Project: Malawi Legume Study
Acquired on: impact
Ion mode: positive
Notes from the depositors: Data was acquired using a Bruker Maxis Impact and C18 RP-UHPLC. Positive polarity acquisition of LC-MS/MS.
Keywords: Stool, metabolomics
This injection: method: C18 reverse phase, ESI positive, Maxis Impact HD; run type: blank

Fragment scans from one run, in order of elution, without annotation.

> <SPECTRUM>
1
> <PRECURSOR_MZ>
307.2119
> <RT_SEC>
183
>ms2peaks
103.0718 <3>
137.0067 <12>
153.0028 <12>
155.0199 <22>
161.1005 <5>
171.0139 <62>
172.0151 <12>
173.0129 <10>
191.0244 <4>
223.1203 <48>
224.1244 <4>
225.1188 <4>
239.1135 <9>
240.1137 <9>
297.1575 <3>
300.0837 <4>
305.6754 <3>
307.2116 <100>
$$$$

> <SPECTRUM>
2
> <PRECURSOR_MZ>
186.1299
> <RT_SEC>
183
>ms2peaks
75.0245 <12>
79.0198 <6>
93.0366 <8>
107.0512 <5>
121.0669 <4>
127.0926 <14>
145.1048 <11>
146.1039 <3>
163.1152 <100>
164.1180 <23>
174.0718 <2>
180.0244 <2>
181.0847 <2>
181.1258 <81>
181.9527 <2>
182.1269 <18>
186.1321 <24>
$$$$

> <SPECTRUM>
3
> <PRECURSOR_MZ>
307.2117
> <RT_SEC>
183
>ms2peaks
101.0977 <6>
117.0921 <12>
121.0122 <4>
137.0090 <26>
138.0087 <5>
153.0040 <18>
155.0181 <19>
171.0138 <69>
172.0158 <6>
173.0139 <18>
189.0273 <5>
223.1194 <25>
224.1219 <10>
239.0791 <4>
239.1136 <16>
240.1164 <9>
241.1279 <5>
307.2122 <100>
$$$$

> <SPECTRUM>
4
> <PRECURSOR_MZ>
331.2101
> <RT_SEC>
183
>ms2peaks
109.0972 <3>
137.0073 <4>
149.0593 <5>
155.0234 <7>
156.0275 <3>
171.0159 <22>
172.0152 <7>
189.0231 <3>
223.1148 <6>
239.0903 <3>
249.0989 <4>
269.9506 <3>
270.1169 <3>
290.1657 <3>
307.2179 <15>
308.2216 <5>
329.1886 <7>
331.2106 <100>
$$$$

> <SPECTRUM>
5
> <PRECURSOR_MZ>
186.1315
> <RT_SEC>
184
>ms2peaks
75.0242 <5>
93.0364 <2>
95.0134 <4>
107.0538 <5>
121.0670 <5>
127.0932 <8>
145.1054 <19>
163.1153 <100>
164.1179 <10>
181.1255 <80>
182.1262 <4>
186.1328 <21>
$$$$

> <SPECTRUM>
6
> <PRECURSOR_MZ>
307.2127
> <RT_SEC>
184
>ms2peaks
121.0128 <6>
137.0075 <22>
146.9859 <5>
153.0038 <24>
155.0195 <27>
157.0128 <4>
171.0149 <98>
172.0158 <12>
173.0121 <5>
189.0232 <5>
207.0984 <5>
223.1175 <37>
239.1138 <21>
240.1155 <5>
268.0761 <4>
303.1857 <5>
305.1606 <5>
307.2146 <100>
$$$$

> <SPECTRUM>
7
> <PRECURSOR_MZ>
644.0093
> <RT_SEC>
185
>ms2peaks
210.1080 <4>
246.9072 <4>
274.9355 <7>
329.9770 <5>
356.2261 <5>
358.1265 <5>
453.0747 <5>
462.2802 <5>
469.6979 <5>
581.1797 <5>
602.0453 <5>
622.0234 <5>
641.0019 <15>
641.3391 <7>
641.5014 <4>
642.0079 <7>
642.3452 <9>
644.0098 <100>
$$$$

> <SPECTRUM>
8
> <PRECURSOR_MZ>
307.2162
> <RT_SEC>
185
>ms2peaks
117.0892 <4>
121.0179 <6>
137.0071 <21>
139.0061 <4>
153.0041 <18>
154.9858 <5>
155.0185 <23>
171.0136 <74>
172.0134 <13>
175.1291 <4>
189.0176 <4>
223.1225 <25>
224.1179 <7>
239.1128 <18>
240.1263 <4>
255.0895 <5>
301.1394 <4>
307.2139 <100>
$$$$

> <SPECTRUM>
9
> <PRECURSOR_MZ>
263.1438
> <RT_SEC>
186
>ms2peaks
116.0045 <10>
125.0115 <8>
132.9670 <6>
135.9970 <6>
149.0470 <6>
156.9995 <7>
158.0500 <16>
167.0572 <20>
171.0166 <6>
182.0947 <6>
191.1012 <8>
200.0993 <100>
201.0979 <13>
209.1060 <22>
230.1008 <6>
231.1566 <6>
241.0960 <7>
255.0942 <6>
$$$$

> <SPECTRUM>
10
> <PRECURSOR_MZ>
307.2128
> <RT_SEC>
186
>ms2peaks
117.0974 <3>
121.0111 <4>
137.0079 <16>
153.0053 <10>
155.0184 <11>
156.0209 <4>
171.0141 <48>
172.0161 <4>
173.0129 <3>
205.0571 <3>
222.0895 <3>
223.1176 <33>
224.1237 <8>
239.1144 <32>
240.1169 <7>
241.1141 <4>
289.2001 <3>
307.2120 <100>
$$$$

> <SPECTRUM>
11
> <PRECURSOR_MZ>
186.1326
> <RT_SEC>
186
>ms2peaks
75.0237 <9>
79.0207 <2>
93.0351 <12>
95.0169 <4>
107.0521 <9>
121.0671 <4>
127.0947 <10>
128.0969 <3>
135.0877 <4>
145.1040 <17>
146.1088 <5>
163.1147 <100>
164.1179 <9>
165.1210 <4>
181.0222 <3>
181.1249 <79>
182.1292 <8>
186.1302 <25>
$$$$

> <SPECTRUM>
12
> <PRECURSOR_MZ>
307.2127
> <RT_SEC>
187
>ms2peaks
117.0930 <8>
121.0135 <6>
137.0096 <7>
139.0225 <5>
153.0034 <15>
155.0193 <36>
171.0142 <80>
172.0080 <6>
173.0137 <4>
181.0134 <4>
223.0847 <5>
223.1198 <38>
224.1202 <7>
225.1205 <5>
233.0646 <4>
239.1156 <25>
305.1946 <5>
307.2115 <100>
$$$$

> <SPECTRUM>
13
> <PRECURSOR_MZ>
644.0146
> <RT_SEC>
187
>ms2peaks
165.0675 <7>
184.8722 <11>
245.0547 <8>
265.0467 <6>
325.0594 <6>
329.9438 <8>
362.0977 <6>
380.0326 <11>
395.2039 <7>
497.7242 <7>
501.0051 <6>
586.0445 <6>
602.0258 <22>
625.2444 <11>
641.0183 <17>
641.3503 <14>
642.3533 <16>
644.0054 <100>
$$$$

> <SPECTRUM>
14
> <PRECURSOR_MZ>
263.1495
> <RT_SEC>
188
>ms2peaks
117.0751 <4>
124.0002 <8>
125.0071 <10>
156.9989 <3>
158.0560 <20>
167.0601 <6>
175.0054 <5>
191.0925 <10>
193.0132 <4>
193.1383 <3>
199.0941 <7>
200.1017 <100>
201.0974 <8>
209.1024 <10>
239.0806 <4>
241.0912 <6>
254.1383 <6>
255.0963 <5>
$$$$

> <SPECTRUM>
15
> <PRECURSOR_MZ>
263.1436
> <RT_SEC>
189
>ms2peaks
114.9525 <3>
116.0053 <4>
125.0091 <3>
133.0087 <3>
149.0449 <5>
156.9957 <5>
158.0495 <6>
167.0570 <5>
182.1840 <3>
191.0688 <3>
191.0977 <4>
199.0938 <6>
200.1003 <100>
201.0974 <10>
209.1069 <9>
241.0929 <7>
245.1535 <3>
263.1459 <15>
$$$$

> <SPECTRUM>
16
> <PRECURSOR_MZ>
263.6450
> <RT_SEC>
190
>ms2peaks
114.9537 <3>
115.9056 <3>
118.0082 <3>
125.0094 <7>
156.9923 <4>
158.0527 <17>
167.0598 <14>
191.0597 <4>
192.0947 <4>
192.9765 <3>
199.0961 <3>
200.1003 <100>
201.1003 <14>
209.1090 <4>
241.0919 <3>
243.1038 <3>
255.0913 <3>
256.1001 <4>
$$$$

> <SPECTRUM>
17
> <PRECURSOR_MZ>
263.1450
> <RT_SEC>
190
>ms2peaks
116.0068 <4>
124.0047 <4>
127.0072 <3>
134.0104 <5>
135.0068 <3>
158.0528 <14>
166.0548 <5>
167.0603 <4>
181.0967 <3>
191.0792 <6>
200.1005 <100>
201.0956 <15>
209.1077 <5>
212.1009 <3>
219.1017 <4>
241.0956 <5>
260.0411 <4>
263.1462 <25>
$$$$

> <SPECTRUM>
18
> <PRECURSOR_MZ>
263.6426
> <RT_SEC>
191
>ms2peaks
116.0045 <6>
125.0089 <5>
157.0019 <5>
158.0528 <7>
159.0549 <5>
166.0524 <3>
167.0564 <12>
183.1032 <3>
191.0561 <3>
191.0921 <10>
200.0496 <4>
200.1011 <100>
201.0990 <8>
203.0224 <4>
209.1029 <12>
241.0947 <4>
243.1011 <3>
255.0944 <4>
$$$$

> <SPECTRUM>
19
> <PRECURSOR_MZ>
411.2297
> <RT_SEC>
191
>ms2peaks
84.9586 <16>
177.0093 <12>
213.0490 <15>
219.0723 <14>
232.9552 <12>
256.0948 <12>
261.1063 <12>
262.2297 <14>
265.0765 <43>
274.0738 <12>
283.0877 <98>
284.0912 <24>
340.2192 <15>
351.9508 <13>
376.3132 <13>
393.2061 <16>
408.3958 <12>
409.2011 <100>
$$$$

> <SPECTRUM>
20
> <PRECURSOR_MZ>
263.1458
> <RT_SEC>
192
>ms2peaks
116.0042 <13>
124.0028 <10>
125.0079 <5>
158.0513 <12>
167.0591 <9>
172.9837 <6>
174.9947 <8>
183.0802 <6>
191.0984 <10>
199.0948 <7>
200.0992 <100>
201.0974 <21>
202.1012 <9>
209.1072 <25>
241.0977 <9>
242.0997 <5>
255.0944 <6>
263.1430 <20>
$$$$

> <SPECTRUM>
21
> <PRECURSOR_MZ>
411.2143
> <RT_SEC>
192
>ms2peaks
111.1183 <6>
122.9985 <6>
135.0381 <7>
144.9659 <6>
147.0480 <7>
163.0072 <7>
177.0445 <6>
181.9912 <10>
247.0757 <8>
265.0766 <27>
283.0881 <40>
285.0841 <10>
300.1153 <7>
368.1876 <8>
396.1986 <7>
397.8809 <7>
409.2030 <43>
411.2156 <100>
$$$$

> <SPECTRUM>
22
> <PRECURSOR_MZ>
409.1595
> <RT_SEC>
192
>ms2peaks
157.0857 <16>
237.0379 <19>
237.0860 <30>
247.0664 <37>
255.0975 <38>
260.9776 <18>
265.0780 <99>
266.0767 <28>
283.0922 <100>
284.1035 <18>
309.0956 <22>
341.0684 <22>
350.0349 <16>
386.2047 <17>
391.0123 <19>
391.1530 <22>
392.2116 <21>
407.1931 <23>
$$$$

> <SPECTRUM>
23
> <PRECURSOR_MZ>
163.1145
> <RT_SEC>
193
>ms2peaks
86.0060 <9>
93.0376 <10>
114.9526 <9>
118.0246 <8>
119.0544 <13>
128.0525 <31>
129.0496 <9>
136.0382 <13>
137.0569 <100>
138.0595 <15>
147.0626 <10>
148.0546 <11>
149.0672 <60>
150.0737 <10>
151.0662 <34>
152.9900 <16>
160.0699 <27>
163.1119 <25>
$$$$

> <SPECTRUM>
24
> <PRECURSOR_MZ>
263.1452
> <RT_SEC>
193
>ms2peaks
96.9938 <3>
124.0013 <5>
125.0096 <6>
156.0963 <3>
156.9982 <7>
158.0514 <12>
167.0558 <8>
170.0652 <3>
183.0852 <3>
191.0928 <9>
200.1006 <100>
201.0368 <4>
201.0990 <14>
209.1057 <9>
221.0918 <3>
230.0936 <4>
258.9779 <3>
263.1442 <20>
$$$$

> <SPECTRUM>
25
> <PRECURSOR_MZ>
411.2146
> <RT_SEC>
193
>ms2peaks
125.0354 <6>
153.8969 <8>
162.9699 <6>
210.0593 <7>
255.1006 <8>
265.0766 <23>
266.0810 <7>
268.1392 <7>
279.1954 <7>
283.0915 <55>
284.1910 <6>
285.0913 <6>
287.0862 <10>
352.1302 <7>
377.8201 <6>
384.7933 <6>
409.2028 <36>
411.2161 <100>
$$$$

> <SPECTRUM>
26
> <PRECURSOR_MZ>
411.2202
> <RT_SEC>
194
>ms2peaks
107.0934 <7>
116.0732 <6>
150.9713 <7>
180.9839 <7>
182.9716 <6>
248.0284 <6>
255.1008 <9>
265.0161 <7>
265.0804 <35>
266.0869 <6>
283.0901 <62>
284.0878 <16>
339.2342 <6>
353.0462 <7>
394.1982 <7>
409.1428 <7>
409.2021 <55>
411.2179 <100>
$$$$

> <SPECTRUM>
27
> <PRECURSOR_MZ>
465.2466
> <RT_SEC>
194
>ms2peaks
83.0194 <8>
102.0538 <8>
117.9954 <11>
133.0904 <9>
140.0680 <10>
155.0676 <8>
156.0754 <10>
182.0627 <8>
257.0989 <10>
295.1450 <12>
323.1272 <8>
329.0822 <7>
355.2513 <9>
382.0114 <11>
386.6669 <9>
394.3387 <10>
395.6537 <8>
465.2459 <100>
$$$$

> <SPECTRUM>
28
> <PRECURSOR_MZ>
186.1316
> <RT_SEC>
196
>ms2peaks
75.0244 <7>
79.0198 <7>
93.0386 <4>
95.0145 <2>
107.0506 <6>
117.0752 <2>
127.0947 <8>
145.1044 <23>
146.1054 <2>
163.1155 <100>
164.1174 <11>
165.1131 <3>
181.1260 <74>
182.1301 <8>
186.1313 <24>
$$$$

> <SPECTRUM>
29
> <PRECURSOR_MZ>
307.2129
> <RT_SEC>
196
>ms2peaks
121.0144 <5>
137.0089 <11>
153.0051 <15>
155.0188 <33>
158.0497 <4>
171.0136 <99>
172.0163 <15>
173.0159 <3>
179.0551 <3>
181.0104 <4>
217.1175 <3>
223.1195 <31>
225.1187 <4>
239.1105 <12>
240.1125 <4>
241.1021 <4>
289.1875 <3>
307.2118 <100>
$$$$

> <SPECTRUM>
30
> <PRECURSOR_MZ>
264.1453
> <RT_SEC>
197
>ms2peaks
75.0238 <2>
116.9994 <4>
154.0062 <2>
158.0517 <10>
159.0465 <3>
167.0562 <4>
174.9990 <5>
176.0851 <3>
182.0988 <3>
186.1251 <2>
191.0956 <8>
200.1006 <100>
201.0995 <12>
209.0656 <2>
209.1082 <12>
222.1263 <3>
243.1062 <4>
255.0962 <4>
$$$$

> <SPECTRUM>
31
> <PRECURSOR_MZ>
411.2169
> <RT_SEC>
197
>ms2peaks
86.0944 <7>
168.0096 <5>
179.0235 <7>
180.9813 <8>
192.9380 <8>
215.0007 <10>
255.0998 <7>
265.0784 <30>
266.0865 <14>
283.0889 <23>
288.0863 <7>
318.1594 <7>
368.1426 <8>
373.1810 <7>
382.9664 <5>
395.2315 <7>
409.1979 <66>
411.2177 <100>
$$$$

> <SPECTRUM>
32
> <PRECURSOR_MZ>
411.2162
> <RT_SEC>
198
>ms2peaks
176.1659 <4>
177.0062 <6>
237.0840 <4>
247.0620 <4>
255.0971 <12>
265.0793 <31>
267.0680 <4>
283.0863 <28>
284.0944 <4>
305.1127 <5>
331.2103 <4>
369.1848 <6>
370.2091 <4>
372.6727 <5>
393.2058 <5>
400.9086 <4>
409.2024 <43>
411.2187 <100>
$$$$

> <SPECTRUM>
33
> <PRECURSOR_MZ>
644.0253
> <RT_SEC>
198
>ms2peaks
136.0795 <21>
184.9647 <22>
255.0045 <31>
291.9713 <22>
299.0612 <22>
362.8301 <22>
366.9760 <36>
385.7084 <28>
398.2531 <22>
465.1651 <25>
490.1147 <27>
511.2096 <23>
511.3034 <22>
601.8234 <23>
602.2960 <28>
641.2265 <38>
641.3600 <100>
642.3560 <29>
$$$$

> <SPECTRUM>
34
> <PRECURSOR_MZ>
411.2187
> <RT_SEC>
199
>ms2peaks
84.9588 <4>
242.1262 <5>
247.0648 <4>
255.0977 <5>
265.0773 <18>
266.0768 <3>
267.0803 <4>
283.0894 <17>
285.0963 <5>
297.0912 <3>
314.1061 <3>
341.1366 <3>
366.9969 <3>
382.9987 <3>
392.1978 <4>
393.2086 <3>
409.2037 <42>
411.2184 <100>
$$$$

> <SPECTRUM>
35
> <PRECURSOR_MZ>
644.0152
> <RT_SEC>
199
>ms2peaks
260.1544 <7>
283.1342 <9>
291.1257 <9>
321.0258 <7>
339.0736 <8>
351.0633 <7>
367.8414 <7>
371.1094 <8>
391.0898 <8>
454.9315 <9>
511.3268 <9>
524.4703 <7>
541.3157 <8>
602.0035 <8>
640.9979 <22>
641.3533 <24>
642.3587 <27>
644.0117 <100>
$$$$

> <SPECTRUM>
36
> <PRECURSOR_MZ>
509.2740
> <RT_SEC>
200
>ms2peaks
86.0961 <13>
122.0110 <5>
139.1202 <7>
140.9923 <5>
157.0974 <4>
164.0817 <4>
164.0999 <4>
226.2373 <4>
229.1219 <4>
238.9885 <5>
296.1325 <5>
343.1332 <5>
359.0659 <5>
378.1274 <5>
382.1604 <5>
384.2255 <5>
395.0085 <5>
509.2743 <100>
$$$$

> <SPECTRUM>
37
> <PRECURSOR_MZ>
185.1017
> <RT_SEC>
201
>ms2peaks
75.0239 <6>
79.0190 <9>
83.0866 <2>
93.0371 <9>
107.0529 <8>
127.0936 <10>
135.0866 <2>
145.1061 <15>
153.0948 <2>
161.1018 <2>
163.1155 <100>
164.1185 <3>
181.1265 <69>
$$$$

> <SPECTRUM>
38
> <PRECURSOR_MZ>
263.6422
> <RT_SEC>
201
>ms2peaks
116.0065 <10>
124.0021 <7>
125.0119 <8>
150.9757 <3>
151.1521 <4>
156.9968 <4>
157.0431 <4>
158.0528 <20>
167.0597 <6>
175.0035 <5>
186.9905 <3>
191.0700 <6>
191.0900 <6>
200.1004 <100>
201.0974 <6>
202.0932 <4>
209.1064 <9>
262.1382 <3>
$$$$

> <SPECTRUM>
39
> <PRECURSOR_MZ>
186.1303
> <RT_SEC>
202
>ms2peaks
75.0252 <8>
79.0214 <10>
93.0359 <9>
95.0148 <3>
107.0508 <3>
127.0954 <7>
145.1047 <22>
163.1156 <100>
164.1161 <10>
165.1176 <2>
181.1258 <76>
182.1268 <11>
186.1314 <30>
$$$$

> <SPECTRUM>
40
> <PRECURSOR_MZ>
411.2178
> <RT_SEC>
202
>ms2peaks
179.0230 <4>
181.0198 <4>
232.9662 <5>
245.9403 <4>
255.0947 <7>
265.0778 <23>
267.0691 <5>
270.0656 <5>
283.0899 <35>
284.0914 <4>
297.1385 <5>
309.1404 <4>
323.0697 <5>
369.1867 <5>
391.1945 <7>
393.2059 <6>
409.2011 <67>
411.2176 <100>
$$$$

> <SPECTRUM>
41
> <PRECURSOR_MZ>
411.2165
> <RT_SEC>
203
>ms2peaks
132.9580 <4>
133.0898 <4>
168.9839 <4>
187.1444 <4>
198.9908 <4>
221.0847 <4>
227.0072 <3>
255.0905 <5>
265.0796 <23>
267.0741 <5>
275.1102 <4>
283.0892 <36>
285.1469 <5>
365.1628 <4>
380.1691 <5>
409.1188 <4>
409.2012 <64>
411.2179 <100>
$$$$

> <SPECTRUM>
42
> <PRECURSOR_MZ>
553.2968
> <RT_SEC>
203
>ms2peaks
83.0513 <9>
133.0893 <8>
136.0863 <10>
245.2536 <8>
249.0712 <11>
259.0828 <12>
263.0845 <8>
400.1801 <8>
422.5108 <10>
423.8991 <9>
429.0750 <14>
451.6741 <10>
463.1448 <15>
507.0527 <9>
512.7751 <9>
550.6086 <18>
550.6428 <18>
553.3044 <100>
$$$$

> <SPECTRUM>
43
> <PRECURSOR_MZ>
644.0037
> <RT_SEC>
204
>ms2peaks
87.0964 <23>
172.9553 <20>
200.0319 <23>
237.0299 <21>
282.9368 <21>
336.1149 <27>
415.1459 <22>
429.1763 <24>
443.1670 <22>
491.2540 <24>
537.0176 <40>
541.2109 <21>
549.1516 <21>
595.3500 <29>
601.9720 <23>
622.0123 <22>
641.3465 <100>
642.3701 <34>
$$$$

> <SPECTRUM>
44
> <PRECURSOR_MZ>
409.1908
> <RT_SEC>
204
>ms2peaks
86.0947 <8>
195.0172 <10>
200.0536 <9>
214.9989 <15>
265.0794 <68>
266.0791 <12>
283.0894 <100>
284.0914 <25>
288.0838 <8>
319.1756 <11>
338.2334 <9>
339.2251 <13>
350.1637 <10>
367.1885 <14>
369.1941 <10>
389.1765 <9>
401.2310 <9>
407.2108 <12>
$$$$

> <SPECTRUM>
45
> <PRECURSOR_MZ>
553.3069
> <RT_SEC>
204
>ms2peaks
206.9730 <4>
220.0250 <4>
228.0737 <6>
310.0962 <5>
339.2176 <4>
346.1103 <5>
367.1891 <4>
387.4535 <4>
391.1596 <5>
468.6549 <5>
492.2805 <5>
531.1034 <5>
547.4429 <6>
548.2742 <4>
550.6348 <13>
551.2776 <4>
551.6328 <9>
553.3060 <100>
$$$$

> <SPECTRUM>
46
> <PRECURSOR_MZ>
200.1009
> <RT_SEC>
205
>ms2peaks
76.0390 <12>
81.0795 <12>
85.0287 <9>
116.0086 <20>
118.9628 <9>
125.0084 <13>
125.0547 <9>
146.0284 <9>
158.9701 <15>
160.0455 <13>
171.9800 <11>
175.0572 <11>
182.0750 <12>
183.0541 <9>
191.0913 <13>
193.0337 <10>
198.0138 <10>
200.1006 <100>
$$$$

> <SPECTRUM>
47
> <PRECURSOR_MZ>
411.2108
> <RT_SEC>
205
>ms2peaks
85.0257 <7>
95.0891 <12>
114.9517 <8>
168.9823 <9>
180.9863 <8>
191.0303 <11>
237.0902 <7>
245.1189 <8>
255.0934 <15>
265.0801 <44>
266.0711 <9>
283.0912 <70>
284.0948 <15>
285.0945 <13>
393.1985 <12>
394.2036 <12>
409.1573 <12>
409.2027 <100>
$$$$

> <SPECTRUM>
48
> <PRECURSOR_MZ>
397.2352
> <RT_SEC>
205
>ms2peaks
152.0237 <10>
159.1273 <11>
167.0251 <18>
172.9288 <9>
188.0422 <9>
197.0819 <9>
205.0424 <9>
225.0455 <9>
235.0519 <10>
255.0936 <9>
263.1081 <9>
332.0259 <9>
335.1378 <9>
336.3287 <10>
345.0715 <10>
376.9971 <15>
395.2235 <100>
397.2390 <79>
$$$$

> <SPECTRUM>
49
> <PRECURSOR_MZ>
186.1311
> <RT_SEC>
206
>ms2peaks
75.0257 <10>
79.0192 <6>
93.0354 <6>
95.0161 <3>
107.0531 <5>
111.0469 <2>
121.0676 <2>
125.0615 <2>
127.0927 <6>
145.1047 <17>
163.1159 <100>
164.1183 <11>
181.1258 <71>
182.1270 <7>
186.1314 <29>
$$$$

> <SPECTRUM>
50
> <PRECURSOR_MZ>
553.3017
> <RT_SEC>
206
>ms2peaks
137.0081 <4>
179.0154 <3>
219.0193 <3>
236.9805 <4>
254.1433 <3>
296.0246 <4>
321.1748 <3>
329.1909 <4>
338.7417 <4>
442.1373 <4>
463.1516 <6>
509.0134 <3>
515.1220 <4>
531.1895 <4>
550.6283 <12>
551.2951 <3>
551.6397 <12>
553.3018 <100>
$$$$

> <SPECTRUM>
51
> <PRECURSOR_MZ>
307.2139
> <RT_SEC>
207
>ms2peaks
121.0128 <3>
122.0144 <3>
137.0092 <11>
138.0098 <2>
139.0265 <2>
153.0044 <10>
155.0187 <26>
171.0150 <63>
172.0142 <6>
173.0063 <2>
189.0267 <2>
223.1191 <31>
224.1225 <5>
225.1194 <2>
239.1132 <14>
240.1219 <3>
305.1763 <2>
307.2133 <100>
$$$$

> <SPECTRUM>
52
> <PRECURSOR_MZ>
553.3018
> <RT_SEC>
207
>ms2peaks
215.0646 <5>
249.1512 <6>
257.1084 <6>
263.1144 <5>
348.2061 <5>
354.8676 <5>
364.0163 <5>
373.1797 <5>
385.7502 <5>
458.5536 <5>
460.6536 <5>
464.1509 <8>
531.2521 <5>
532.2534 <6>
533.2233 <5>
550.6205 <26>
551.6422 <7>
553.3005 <100>
$$$$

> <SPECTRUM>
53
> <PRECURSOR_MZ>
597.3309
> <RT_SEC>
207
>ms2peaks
175.0779 <8>
185.1238 <10>
193.0399 <8>
280.1244 <8>
283.1191 <9>
307.1268 <8>
346.9004 <8>
354.1626 <10>
354.9458 <8>
467.2451 <8>
484.1401 <8>
490.9261 <9>
496.8690 <10>
515.5184 <9>
545.9020 <8>
590.3265 <9>
595.2603 <9>
597.3308 <100>
$$$$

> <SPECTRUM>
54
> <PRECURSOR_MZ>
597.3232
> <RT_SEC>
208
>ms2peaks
129.1004 <10>
149.0083 <11>
186.9979 <10>
193.0402 <12>
201.0567 <9>
224.0669 <9>
246.7962 <9>
247.0830 <10>
264.9220 <9>
279.1256 <9>
298.0414 <12>
335.0554 <10>
345.1291 <13>
419.7911 <10>
457.1616 <13>
473.9634 <9>
595.3301 <18>
597.3243 <100>
$$$$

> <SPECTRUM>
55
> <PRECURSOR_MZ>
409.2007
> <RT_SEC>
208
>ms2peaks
180.9732 <9>
217.0065 <9>
236.2892 <6>
265.0800 <36>
266.0794 <8>
267.0791 <7>
273.1061 <6>
283.0892 <30>
284.1010 <10>
367.1903 <15>
389.1562 <13>
390.2274 <6>
391.1816 <9>
393.0664 <6>
393.2059 <6>
400.0140 <6>
407.1750 <6>
409.2021 <100>
$$$$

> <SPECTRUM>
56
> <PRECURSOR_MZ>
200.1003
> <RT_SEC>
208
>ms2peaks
95.0061 <8>
116.0042 <21>
117.9543 <9>
122.9860 <7>
124.0009 <16>
125.0061 <12>
134.0135 <9>
157.1235 <7>
158.0531 <15>
161.0568 <7>
168.9844 <13>
172.0274 <10>
176.0596 <11>
184.0849 <9>
185.0772 <14>
188.0807 <9>
198.0881 <9>
200.0988 <100>
$$$$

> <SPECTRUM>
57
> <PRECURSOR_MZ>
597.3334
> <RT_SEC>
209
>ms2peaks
261.1239 <5>
273.1133 <4>
283.1336 <10>
294.9188 <4>
343.1603 <5>
343.1900 <4>
354.8752 <4>
376.1225 <5>
408.4467 <6>
411.0251 <4>
504.2645 <4>
551.0339 <4>
557.0256 <4>
575.9565 <5>
577.7072 <4>
589.0417 <5>
593.6134 <5>
597.3275 <100>
$$$$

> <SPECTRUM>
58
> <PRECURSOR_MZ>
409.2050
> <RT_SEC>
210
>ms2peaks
196.9891 <5>
198.9943 <8>
199.0982 <5>
237.0839 <5>
255.0811 <8>
265.0778 <33>
266.0766 <5>
283.0899 <58>
284.0912 <10>
299.1028 <6>
300.0718 <5>
305.1289 <5>
367.1970 <9>
385.2007 <6>
391.2082 <5>
393.1948 <6>
393.2396 <5>
409.2048 <100>
$$$$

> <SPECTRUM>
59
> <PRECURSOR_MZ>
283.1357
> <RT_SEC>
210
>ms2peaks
113.0291 <6>
119.9920 <6>
133.0097 <6>
159.0547 <6>
167.0554 <9>
170.0799 <8>
191.0908 <17>
200.1002 <100>
201.1035 <15>
233.0741 <7>
237.0860 <7>
255.0958 <6>
263.1429 <49>
264.1401 <13>
265.1903 <6>
273.1107 <7>
281.1724 <6>
283.1333 <67>
$$$$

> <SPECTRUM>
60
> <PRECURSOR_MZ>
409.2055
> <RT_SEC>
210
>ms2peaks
120.9355 <5>
120.9805 <5>
146.9980 <5>
214.9958 <10>
255.0935 <8>
265.0815 <25>
266.0854 <8>
275.1127 <4>
283.0528 <7>
283.0938 <63>
284.0940 <7>
285.0945 <8>
324.6819 <4>
367.1909 <10>
390.0807 <5>
392.2161 <5>
407.1908 <5>
409.2014 <100>
$$$$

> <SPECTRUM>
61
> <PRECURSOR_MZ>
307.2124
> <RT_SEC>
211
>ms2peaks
121.0136 <5>
137.0086 <7>
139.0285 <2>
153.0042 <17>
155.0188 <23>
156.0201 <2>
171.0149 <67>
172.0152 <8>
173.0107 <5>
189.0297 <3>
223.1203 <21>
224.1183 <2>
225.1155 <2>
239.1154 <24>
241.1185 <2>
245.1096 <2>
289.1990 <2>
307.2134 <100>
$$$$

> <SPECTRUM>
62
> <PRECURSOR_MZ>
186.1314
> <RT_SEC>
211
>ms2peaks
75.0250 <11>
79.0198 <3>
93.0353 <8>
95.0161 <2>
107.0520 <8>
121.0669 <4>
127.0948 <9>
135.0822 <4>
145.1041 <17>
146.1096 <3>
163.1151 <100>
164.1170 <8>
181.1262 <72>
182.1278 <7>
186.1316 <19>
$$$$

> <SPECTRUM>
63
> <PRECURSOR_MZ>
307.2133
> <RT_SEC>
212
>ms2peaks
121.0138 <4>
137.0083 <14>
138.0082 <3>
153.0042 <12>
155.0198 <16>
156.0206 <3>
157.0121 <3>
171.0148 <66>
172.0142 <10>
173.0113 <4>
189.0251 <4>
221.0984 <2>
223.1200 <24>
224.1195 <5>
239.1130 <12>
240.1169 <3>
241.1124 <3>
307.2121 <100>
$$$$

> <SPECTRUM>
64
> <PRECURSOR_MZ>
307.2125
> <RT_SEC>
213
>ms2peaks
121.0133 <4>
137.0090 <9>
153.0035 <10>
154.0042 <2>
155.0190 <13>
156.0177 <2>
171.0152 <58>
172.0163 <8>
173.0123 <5>
189.0262 <2>
223.1190 <26>
224.1200 <6>
239.1141 <19>
240.1167 <3>
241.1169 <2>
271.1718 <2>
289.2029 <1>
307.2130 <100>
$$$$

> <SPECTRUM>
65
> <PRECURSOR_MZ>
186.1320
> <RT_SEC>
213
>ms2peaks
75.0247 <6>
77.0045 <3>
79.0191 <6>
93.0357 <11>
95.0161 <3>
107.0513 <4>
113.0295 <2>
121.0689 <5>
127.0922 <9>
145.1037 <12>
146.1021 <4>
163.1155 <100>
164.1174 <10>
181.0152 <2>
181.1257 <65>
182.1273 <9>
183.1357 <2>
186.1310 <23>
$$$$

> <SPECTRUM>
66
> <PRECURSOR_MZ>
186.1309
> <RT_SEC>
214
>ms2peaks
75.0244 <6>
79.0200 <5>
93.0354 <9>
95.0142 <3>
107.0533 <5>
117.0733 <2>
127.0932 <12>
145.1033 <11>
146.1134 <3>
163.1158 <100>
164.1171 <8>
181.1261 <71>
182.1287 <8>
186.1322 <26>
$$$$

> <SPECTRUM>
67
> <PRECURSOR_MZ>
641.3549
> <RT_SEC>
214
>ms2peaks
119.0558 <4>
127.0508 <3>
164.0569 <3>
257.0963 <4>
275.0704 <4>
281.0912 <4>
326.2700 <4>
331.1434 <4>
333.1230 <4>
335.1274 <3>
421.1295 <4>
451.0006 <3>
541.9370 <3>
557.0352 <4>
563.5609 <4>
630.0683 <4>
635.0701 <5>
641.3522 <100>
$$$$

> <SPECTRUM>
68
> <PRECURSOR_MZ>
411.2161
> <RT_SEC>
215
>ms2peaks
84.9582 <2>
200.7679 <3>
207.0115 <3>
255.0950 <3>
265.0779 <6>
266.0574 <3>
279.1082 <3>
283.0944 <7>
358.0108 <2>
362.6991 <3>
367.2624 <3>
370.2218 <2>
391.0179 <4>
393.1979 <4>
395.3108 <2>
409.1261 <3>
409.2037 <52>
411.2161 <100>
$$$$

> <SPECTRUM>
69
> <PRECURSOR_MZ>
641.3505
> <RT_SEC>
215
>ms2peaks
209.0920 <5>
227.0623 <5>
337.0524 <5>
342.9958 <5>
407.1331 <5>
448.2446 <5>
454.5505 <5>
471.1184 <7>
497.2258 <5>
540.7776 <5>
558.7706 <5>
591.2231 <7>
602.0206 <8>
619.1641 <5>
622.0297 <6>
632.4111 <7>
633.3533 <5>
641.3514 <100>
$$$$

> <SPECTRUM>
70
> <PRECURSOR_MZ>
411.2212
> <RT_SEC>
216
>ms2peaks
115.0742 <2>
144.0793 <3>
191.0239 <3>
199.1364 <6>
261.0690 <3>
265.0804 <6>
273.1071 <3>
283.0909 <12>
284.0570 <3>
286.1349 <3>
289.1497 <2>
380.0908 <3>
389.7001 <3>
391.1955 <3>
392.2138 <3>
393.1940 <4>
409.2016 <60>
411.2167 <100>
$$$$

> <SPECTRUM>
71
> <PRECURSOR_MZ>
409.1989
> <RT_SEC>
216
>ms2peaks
104.0699 <4>
124.0698 <4>
182.0674 <4>
186.8516 <4>
201.0122 <3>
210.1080 <4>
237.0830 <7>
247.1335 <4>
255.0909 <4>
265.0775 <17>
283.0877 <7>
347.0302 <5>
358.2345 <3>
372.2248 <7>
391.1795 <6>
391.2112 <5>
407.1887 <9>
409.2038 <100>
$$$$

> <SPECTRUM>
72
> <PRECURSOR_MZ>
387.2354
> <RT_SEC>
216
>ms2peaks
187.1219 <2>
209.0421 <3>
223.1257 <3>
232.1354 <3>
297.1392 <2>
298.8216 <2>
301.1107 <3>
331.9599 <2>
337.2211 <5>
351.2043 <5>
351.3997 <3>
354.0012 <2>
355.2247 <3>
357.1381 <4>
362.1643 <3>
385.1808 <4>
385.2104 <5>
387.2357 <100>
$$$$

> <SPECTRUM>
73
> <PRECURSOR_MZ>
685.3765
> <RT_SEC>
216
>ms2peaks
131.0097 <5>
147.0838 <5>
183.1492 <5>
207.0924 <7>
211.1495 <5>
257.0340 <6>
275.0111 <6>
295.1595 <5>
337.1016 <6>
337.9174 <5>
383.2395 <5>
414.1833 <5>
444.2137 <5>
510.0527 <6>
534.5832 <6>
622.0270 <6>
649.3198 <5>
685.3779 <100>
$$$$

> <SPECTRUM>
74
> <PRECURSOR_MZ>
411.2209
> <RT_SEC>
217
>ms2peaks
185.0504 <3>
197.1410 <3>
213.0942 <3>
229.9223 <3>
253.1146 <3>
265.0833 <5>
283.0900 <9>
285.0927 <3>
332.1057 <3>
373.2486 <3>
390.9974 <3>
391.1912 <7>
393.2146 <4>
394.1591 <3>
395.2176 <7>
409.2070 <53>
409.2722 <3>
411.2178 <100>
$$$$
